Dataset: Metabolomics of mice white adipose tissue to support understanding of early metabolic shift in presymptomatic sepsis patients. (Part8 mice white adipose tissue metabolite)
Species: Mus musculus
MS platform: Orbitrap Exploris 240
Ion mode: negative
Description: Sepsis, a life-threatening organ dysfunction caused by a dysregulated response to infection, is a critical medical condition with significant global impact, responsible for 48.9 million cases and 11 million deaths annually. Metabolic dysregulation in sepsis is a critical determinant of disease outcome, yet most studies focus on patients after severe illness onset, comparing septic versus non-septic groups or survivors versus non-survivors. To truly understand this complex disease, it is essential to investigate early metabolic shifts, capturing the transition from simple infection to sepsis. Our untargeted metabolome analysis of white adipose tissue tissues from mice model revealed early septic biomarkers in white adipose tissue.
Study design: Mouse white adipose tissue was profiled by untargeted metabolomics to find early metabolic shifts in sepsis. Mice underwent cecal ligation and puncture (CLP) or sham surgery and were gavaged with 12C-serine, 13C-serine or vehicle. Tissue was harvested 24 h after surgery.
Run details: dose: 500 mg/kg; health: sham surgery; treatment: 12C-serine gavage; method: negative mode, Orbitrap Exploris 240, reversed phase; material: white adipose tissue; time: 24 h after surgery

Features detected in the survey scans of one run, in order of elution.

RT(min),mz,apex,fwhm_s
10.25,124.891,3.5e4,10
10.25,608.735,2.9e4,12
10.26,102.933,6.1e4,3
10.26,738.767,4.9e4,26
10.26,104.929,4.1e4,11
10.26,138.899,2.6e4,5
10.27,576.863,4.5e4,227
10.27,159.887,3.5e4,36
10.27,182.902,3.4e4,20
10.28,147.939,3.8e4,56
10.28,495.791,3.3e4,7
10.28,321.872,2.9e4,5
10.28,262.858,2.9e4,9
10.29,474.192,5.0e4,21
10.29,517.779,3.9e4,15
10.29,519.778,3.8e4,38
10.29,158.893,3.3e4,11
10.29,451.808,3.2e4,7
10.29,102.957,2.9e4,4
10.29,602.766,2.9e4,5
10.29,488.808,2.8e4,9
10.29,290.890,2.7e4,4
10.30,219.951,1.0e5,14
10.30,102.934,7.4e4,3
10.30,299.259,3.9e4,5
10.30,372.899,3.7e4,5
10.30,320.834,3.6e4,10
10.30,256.921,3.3e4,11
10.30,305.870,3.0e4,7
10.30,336.846,2.7e4,8
10.30,174.961,2.7e4,12
10.31,223.901,1.2e5,19
10.31,187.098,3.5e4,9
10.32,289.895,4.9e4,39
10.32,178.904,3.8e4,6
10.32,216.870,3.4e4,43
10.32,174.865,3.0e4,6
10.33,522.776,2.8e4,16
10.33,114.949,2.8e4,13
10.35,203.074,4.5e4,10
10.35,556.817,4.4e4,95
10.35,158.939,4.3e4,143
10.35,248.922,3.8e4,55
10.35,418.846,3.5e4,7
10.36,285.853,3.6e4,29
10.36,147.942,3.4e4,11
10.36,141.868,3.3e4,13
10.37,496.790,4.3e4,80
10.37,218.952,3.9e4,74
10.37,347.841,2.9e4,11
10.38,468.816,3.6e4,30
10.38,530.792,3.3e4,4
10.38,305.910,3.1e4,7
10.38,167.924,2.7e4,11
10.39,748.725,3.5e4,6
10.39,483.792,3.3e4,6
10.39,394.818,2.9e4,4
10.40,744.785,3.2e4,7
10.40,405.849,2.9e4,6
10.41,102.934,7.4e4,7
10.41,624.754,4.7e4,131
10.41,204.897,4.2e4,18
10.41,343.893,3.4e4,5
10.41,204.974,3.3e4,12
10.41,488.808,2.9e4,11
10.42,434.153,3.5e4,13
10.42,173.876,3.4e4,15
10.42,262.858,3.2e4,19
10.42,860.679,3.0e4,7
10.42,602.766,2.9e4,4
10.42,180.919,2.9e4,14
10.43,223.901,1.1e5,9
10.43,624.707,4.4e4,36
10.43,263.866,4.3e4,74
10.43,579.812,3.8e4,8
10.43,181.907,3.2e4,3
10.43,324.846,2.7e4,7
10.43,191.946,2.7e4,8
10.43,123.911,2.7e4,5
10.44,219.951,1.3e5,9
10.44,183.856,8.3e4,3
10.44,147.947,5.2e4,66
10.44,507.876,4.8e4,32
10.44,171.879,4.3e4,97
10.44,407.879,4.1e4,44
10.44,132.923,4.1e4,82
10.44,284.878,3.4e4,3
10.44,124.891,2.7e4,6
10.44,202.929,2.7e4,11
10.46,102.934,6.7e4,5
10.46,793.691,4.9e4,27
10.46,89.005,3.6e4,7
10.46,417.849,3.4e4,9
10.47,223.951,3.8e4,20
10.47,264.889,3.8e4,11
10.47,319.890,3.6e4,12
10.47,630.764,3.2e4,16
10.47,128.871,3.1e4,15
10.47,608.735,2.9e4,10
10.48,669.749,4.6e4,62
